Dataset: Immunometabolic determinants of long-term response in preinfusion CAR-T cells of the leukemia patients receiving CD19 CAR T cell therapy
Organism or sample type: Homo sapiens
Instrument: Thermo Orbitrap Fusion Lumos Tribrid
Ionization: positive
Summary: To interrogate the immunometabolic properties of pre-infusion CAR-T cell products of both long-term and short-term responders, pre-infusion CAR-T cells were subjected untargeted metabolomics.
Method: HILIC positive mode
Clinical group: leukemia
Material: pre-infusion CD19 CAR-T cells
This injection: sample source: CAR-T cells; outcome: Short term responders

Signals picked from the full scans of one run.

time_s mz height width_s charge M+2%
103 188.128 9.2e4 24 - -
104 113.107 8.1e5 2 - -
104 178.283 2.5e5 3 - -
104 109.065 1.7e5 131 - -
104 283.154 1.3e5 93 - -
104 244.155 1.3e5 125 - -
104 115.087 8.7e5 7 - -
104 286.165 9.8e4 6 - -
104 272.095 9.3e4 16 - -
104 95.049 9.2e4 10 - -
105 225.112 1.1e5 26 - -
105 207.159 1.1e5 44 - -
105 255.159 1.1e5 38 - -
105 165.102 1.1e5 21 - -
105 302.196 1.1e5 52 - -
105 151.123 9.5e4 14 - -
106 154.977 9.5e4 37 - -
106 139.123 9.1e5 33 - -
106 75.055 1.3e5 33 - -
106 153.066 1.1e5 24 - -
106 75.093 1.0e5 12 - -
107 167.107 1.7e5 113 - -
107 234.149 1.3e5 99 - -
107 96.056 1.6e5 13 - -
107 270.279 1.1e5 19 - -
107 352.142 9.9e4 33 - -
107 327.180 9.2e4 5 - -
108 392.228 1.1e5 48 - -
108 177.127 1.1e5 102 - -
108 186.149 1.0e5 29 - -
108 113.107 8.4e5 4 - -
108 210.009 2.7e5 122 - -
108 250.988 2.1e5 86 - -
108 216.159 1.4e5 23 - -
108 239.128 1.1e5 62 - -
108 325.201 1.0e5 46 - -
108 164.057 1.0e5 4 - -
109 170.117 5.7e5 139 - -
109 139.075 2.0e5 112 - -
109 280.264 1.1e5 92 - -
